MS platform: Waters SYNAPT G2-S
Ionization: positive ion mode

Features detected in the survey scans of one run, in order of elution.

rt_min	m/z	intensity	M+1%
11.09	474.130	2.8e2	72
11.09	144.979	2.6e2	-
11.09	195.118	2.6e2	-
11.10	104.069	4.3e2	-
11.10	158.948	4.1e2	-
11.10	269.297	4.0e2	-
11.10	286.067	3.8e2	-
11.10	318.073	3.8e2	-
11.10	122.079	3.6e2	-
11.10	261.072	3.1e2	-
11.10	429.233	2.8e2	-
11.10	559.231	2.8e2	-
11.10	277.120	2.7e2	-
11.10	674.304	2.6e2	-
11.10	345.089	2.3e2	-
11.12	415.146	4.7e2	-
11.12	296.289	4.4e2	-
11.12	166.083	4.3e2	-
11.12	753.628	4.1e2	-
11.12	319.125	3.7e2	-
11.12	272.089	3.6e2	-
11.12	338.157	2.7e2	-
11.12	166.070	2.7e2	-
11.12	127.031	2.6e2	-
11.12	800.574	2.6e2	-
11.12	355.362	2.6e2	-
11.12	352.121	2.4e2	-
11.12	643.256	2.3e2	-
11.14	194.114	4.7e2	-
11.14	659.220	4.4e2	-
11.14	512.407	4.2e2	-
11.14	744.550	4.1e2	-
11.14	332.108	4.0e2	-
11.14	399.350	3.8e2	-
11.14	402.402	3.8e2	-
11.14	332.180	3.6e2	-
11.14	528.504	3.2e2	-
11.14	709.632	2.8e2	-
11.15	155.067	4.7e2	-
11.15	779.646	4.6e2	-
11.15	419.116	4.6e2	-
11.15	127.073	4.0e2	-
11.15	371.118	3.9e2	-
11.15	401.132	3.6e2	-
11.15	470.127	3.4e2	-
11.15	152.054	3.4e2	-
11.15	556.432	3.4e2	-
11.15	289.084	3.2e2	-
11.15	329.099	3.1e2	-
11.15	184.087	3.0e2	-
11.15	361.134	2.8e2	-
11.15	336.146	2.7e2	-
11.15	252.140	2.7e2	-
11.15	133.061	2.7e2	-
11.15	745.254	2.5e2	-
11.15	332.053	2.5e2	-
11.17	693.600	5.4e2	-
11.17	278.098	5.2e2	-
11.17	290.068	4.4e2	-
11.17	573.182	4.4e2	-
11.17	303.100	3.3e2	-
11.17	311.128	3.1e2	-
11.17	772.339	2.8e2	-
11.17	401.210	2.8e2	-
11.17	354.278	2.6e2	-
11.17	363.156	2.5e2	-
11.17	196.875	2.4e2	-
11.17	243.130	2.4e2	-
11.17	745.339	2.3e2	-
11.19	303.082	3.9e2	-
11.19	175.116	3.4e2	-
11.19	526.422	3.1e2	-
11.19	532.234	2.7e2	-
11.19	460.469	2.5e2	-
11.21	361.118	4.3e2	-
11.21	506.270	4.0e2	-
11.21	417.161	3.3e2	-
11.21	447.135	3.0e2	-
11.21	799.233	3.0e2	-
11.21	466.223	2.6e2	-
11.21	653.564	2.6e2	-
11.21	230.135	2.5e2	-
11.21	572.226	2.5e2	-
11.21	667.548	2.4e2	-
11.22	688.187	5.0e2	-
11.22	269.103	3.7e2	-
11.22	208.093	3.0e2	-
11.22	506.208	2.5e2	-
11.22	308.181	2.4e2	-
11.24	815.595	3.2e2	-
11.24	402.401	3.0e2	-
11.24	307.037	2.6e2	-
11.24	472.173	2.6e2	-
11.24	474.459	2.4e2	-
11.26	408.172	5.2e2	-
11.26	387.114	4.9e2	-
11.26	677.570	4.9e2	-
11.26	281.046	4.6e2	-
11.26	116.068	4.6e2	-
11.26	544.163	4.4e2	-
11.26	253.114	4.1e2	-
11.26	192.885	3.8e2	-
11.26	512.404	3.8e2	-
11.26	400.133	3.7e2	-
11.26	258.275	3.1e2	-
11.26	815.315	2.9e2	-
11.26	468.381	2.9e2	-
11.26	255.086	2.8e2	-
11.27	317.078	5.5e2	-
11.27	373.134	5.1e2	-
11.27	643.245	3.4e2	-
11.27	289.087	3.1e2	-
11.27	361.065	3.1e2	-
11.27	831.287	3.0e2	-
11.27	199.104	2.9e2	-
11.27	312.357	2.8e2	-
11.27	712.593	2.7e2	-
11.27	538.155	2.7e2	-
11.27	443.330	2.6e2	-
11.29	324.141	5.1e2	-
11.29	417.103	4.8e2	-
11.29	414.161	4.6e2	-
11.29	479.208	3.3e2	-
11.29	403.113	3.1e2	-
11.29	258.075	2.6e2	-
11.32	501.189	5.4e2	-
11.32	269.102	4.0e2	-
11.32	502.366	2.5e2	-
11.32	409.176	2.3e2	-
11.32	139.048	2.2e2	-
11.34	268.259	3.3e2	-
11.34	679.584	2.6e2	-
11.34	291.081	2.5e2	-
11.34	356.108	2.4e2	-
11.34	105.952	2.2e2	-
11.35	570.447	4.4e2	-
11.35	352.120	3.9e2	-
11.35	303.060	3.8e2	-
11.35	793.657	3.5e2	-
11.35	222.069	3.1e2	-
11.35	774.557	2.6e2	-
11.35	420.233	2.6e2	-
11.35	415.029	2.3e2	-
11.37	470.132	3.7e2	-
11.37	439.165	3.6e2	-
11.37	435.170	3.0e2	-
11.37	227.179	2.7e2	-
11.37	261.074	2.6e2	-
11.37	185.059	2.5e2	-
11.39	766.628	4.7e2	-
11.39	724.322	4.1e2	-
11.39	705.601	4.1e2	-
11.39	294.069	3.7e2	-
11.39	263.095	2.9e2	-
11.39	800.612	2.5e2	-
11.41	194.151	4.5e2	-
11.41	261.071	4.2e2	-
11.41	332.181	3.5e2	-
11.41	704.385	3.1e2	81
11.41	190.141	2.5e2	-
11.41	464.219	2.4e2	-
11.42	377.089	5.4e2	-
11.42	387.095	5.0e2	-
11.42	190.104	4.3e2	-
11.42	336.149	4.1e2	-
11.42	667.584	3.6e2	-
11.42	189.084	2.9e2	-
11.42	259.056	2.5e2	-
11.42	365.103	2.2e2	-
11.44	324.178	3.8e2	-
11.44	322.163	3.1e2	-
11.44	763.206	2.9e2	-
11.44	630.267	2.7e2	-
11.44	217.101	2.6e2	-
11.44	599.223	2.4e2	-
11.44	361.114	2.4e2	-
11.44	280.112	2.3e2	-
11.44	644.482	2.3e2	-
11.44	343.288	2.3e2	-
11.46	282.088	4.0e2	-
11.46	404.089	3.8e2	-
11.46	528.185	3.5e2	-
11.46	355.362	3.2e2	-
11.46	401.208	2.6e2	-
11.46	184.092	2.5e2	-
11.47	229.045	4.8e2	-
11.47	182.080	4.2e2	-
11.47	417.101	4.1e2	-
11.47	194.884	3.9e2	-
11.47	745.256	3.5e2	-
11.47	472.175	3.4e2	-
11.47	374.334	3.3e2	-
11.47	332.051	3.1e2	-
11.47	147.008	2.8e2	-
11.47	615.200	2.8e2	-
11.47	705.608	2.7e2	-
11.47	269.297	2.6e2	-
11.47	361.063	2.5e2	-
11.47	144.980	2.4e2	-
11.49	318.071	5.3e2	-
11.49	517.162	4.9e2	-
11.49	432.172	4.6e2	-
11.49	210.071	3.5e2	-
11.49	335.334	3.4e2	-
11.49	304.080	2.9e2	-
11.49	272.090	2.8e2	-
11.51	723.653	4.5e2	-
11.51	306.301	4.3e2	-
11.51	724.649	4.1e2	-
11.51	309.142	3.1e2	-
11.51	233.911	2.7e2	-
11.51	740.619	2.5e2	-
11.51	488.136	2.5e2	-
11.51	303.082	2.4e2	-
11.53	393.221	5.3e2	-
11.53	401.131	3.8e2	-
11.53	236.088	3.2e2	-
11.53	348.079	3.0e2	-
11.53	208.113	2.5e2	-
11.53	653.561	2.4e2	-
11.53	745.338	2.4e2	-
11.53	422.187	2.4e2	-
11.54	792.658	4.9e2	-
11.54	693.593	4.5e2	-
11.54	361.121	3.8e2	-
11.54	421.224	2.9e2	-
11.54	752.615	2.8e2	-
11.54	706.838	2.4e2	-
11.54	800.569	2.3e2	-
11.54	750.608	2.2e2	-
11.56	402.117	5.5e2	-
11.56	185.078	4.8e2	-
11.56	232.063	4.4e2	-
11.56	132.100	4.0e2	-
11.56	573.184	3.8e2	-
11.56	259.055	3.5e2	-
11.56	705.598	3.5e2	-
11.56	266.113	3.5e2	-
11.56	470.126	2.8e2	-
11.56	600.456	2.7e2	-
11.56	729.280	2.7e2	-
11.56	530.520	2.5e2	-
11.56	196.874	2.5e2	-
11.56	831.291	2.4e2	-
11.56	614.473	2.2e2	-
11.59	212.233	4.1e2	-
11.59	252.139	2.8e2	-
11.59	258.073	2.7e2	-
11.59	283.083	2.3e2	-
11.59	144.099	2.3e2	-
11.61	447.129	3.0e2	-
11.62	835.238	3.0e2	-
11.62	333.049	2.7e2	-
11.64	482.396	2.6e2	-
11.66	778.650	4.2e2	-
11.66	712.593	2.9e2	-
11.66	105.952	2.3e2	-
11.66	643.257	2.2e2	-
11.67	557.216	3.1e2	-
11.67	752.634	2.7e2	-
11.69	124.085	3.8e2	-
11.69	269.298	2.8e2	-
11.71	328.351	2.5e2	-
11.71	550.616	2.2e2	-
11.73	517.161	3.1e2	-
11.73	815.592	2.6e2	-
11.73	688.177	2.3e2	-
11.74	613.170	3.4e2	-
11.76	644.482	3.3e2	-
11.76	387.123	2.4e2	-
11.76	158.948	2.3e2	-
11.78	295.121	3.9e2	-
11.78	537.157	3.0e2	-
11.79	652.561	4.4e2	-
11.79	194.076	4.2e2	-
11.79	556.433	3.6e2	-
11.79	729.281	2.8e2	-
11.79	269.102	2.7e2	-
11.79	295.171	2.7e2	-
11.79	454.155	2.6e2	-
11.79	387.092	2.5e2	-
11.79	318.073	2.5e2	-
11.81	355.063	3.2e2	-
11.83	559.230	2.7e2	-
11.86	319.125	2.8e2	-
11.86	766.624	2.7e2	-
11.87	557.210	4.3e2	-
11.91	515.532	4.5e2	-
11.91	338.156	3.2e2	-
11.93	687.180	3.4e2	-
11.94	103.954	4.4e2	-
11.96	723.656	3.0e2	-
11.96	318.070	2.9e2	-
11.96	814.580	2.6e2	-
11.98	724.327	2.7e2	-
11.98	355.362	2.6e2	-
11.98	286.305	2.5e2	-
11.99	487.152	3.8e2	-
12.01	744.543	3.3e2	-
12.03	173.076	2.6e2	-
12.05	186.055	4.6e2	-
12.05	258.075	2.9e2	-
12.05	667.569	2.8e2	-
12.05	144.100	2.5e2	-
12.05	573.181	2.4e2	-
12.08	258.274	3.5e2	-
12.08	695.625	3.2e2	-
12.08	294.068	2.5e2	-
12.10	189.084	2.6e2	-
12.13	836.222	4.4e2	38
12.13	667.577	3.9e2	-
12.13	544.163	3.6e2	-
12.13	414.163	2.9e2	-
12.13	393.241	2.7e2	-
12.13	232.063	2.7e2	-
12.14	517.162	3.2e2	-
12.14	419.117	3.2e2	-
12.14	276.102	2.8e2	-
12.14	779.647	2.6e2	-
12.16	692.594	3.9e2	-
12.16	792.661	3.7e2	-
12.16	537.155	2.9e2	-
12.16	745.256	2.4e2	-
12.18	744.545	2.8e2	-
12.18	546.390	2.3e2	-
12.19	766.634	3.9e2	-
12.19	337.136	2.8e2	-
12.19	308.183	2.4e2	-
12.19	659.216	2.3e2	-
12.21	834.234	5.0e2	-
12.21	252.141	3.5e2	-
12.21	185.078	3.0e2	-
12.21	729.278	3.0e2	-
12.21	290.068	2.4e2	-
12.23	447.129	4.0e2	-
12.25	432.172	3.3e2	-
12.25	643.246	2.8e2	-
12.25	667.551	2.5e2	-
12.25	814.581	2.3e2	-
12.26	331.054	5.1e2	-
12.26	399.246	2.8e2	-
12.26	766.624	2.4e2	-
12.26	266.114	2.4e2	-
12.26	417.104	2.4e2	-
12.28	831.287	3.4e2	-
12.28	526.422	2.8e2	-
12.28	447.131	2.5e2	-
12.28	173.076	2.4e2	-
12.28	296.289	2.3e2	-
12.28	403.143	2.3e2	-
12.30	355.062	2.8e2	-
12.30	269.300	2.3e2	-
12.31	290.070	2.7e2	-
12.31	454.153	2.7e2	-
12.31	431.154	2.6e2	-
12.31	184.088	2.2e2	-
12.33	473.123	4.0e2	-
12.33	190.104	3.7e2	-
12.35	261.073	3.5e2	-
12.35	332.108	2.4e2	-
12.37	196.875	2.3e2	-
12.39	836.223	5.1e2	-
12.39	557.211	3.7e2	-
12.39	573.185	3.0e2	-
12.39	269.102	2.8e2	-
12.39	403.113	2.4e2	-
12.41	360.120	4.6e2	-
12.41	800.576	2.9e2	-
12.41	810.358	2.6e2	-
12.43	707.587	3.5e2	-
12.43	402.117	2.9e2	-
12.45	687.182	5.0e2	-
12.46	813.388	3.0e2	-
12.46	400.133	2.4e2	-
12.48	473.128	5.2e2	-
12.48	376.350	3.1e2	-
12.48	692.595	3.0e2	-
12.48	501.188	2.4e2	-
12.48	137.059	2.3e2	-
12.53	688.184	3.9e2	-
12.53	311.128	2.5e2	-
12.55	386.142	4.7e2	-
12.55	350.108	4.5e2	-
12.55	766.636	3.8e2	-
12.55	388.389	3.4e2	-
12.55	104.069	3.4e2	-
12.55	613.175	2.8e2	-
12.55	744.548	2.5e2	-
12.55	175.116	2.4e2	-
12.57	848.907	3.1e2	-
12.57	415.147	2.9e2	-
12.58	526.420	2.6e2	-
12.58	324.178	2.4e2	-
12.60	723.651	4.1e2	-
12.60	289.083	3.3e2	-
12.60	286.065	2.3e2	-
12.63	528.189	3.0e2	-
12.63	401.209	2.6e2	-
12.66	544.162	2.8e2	-
12.66	420.234	2.4e2	-
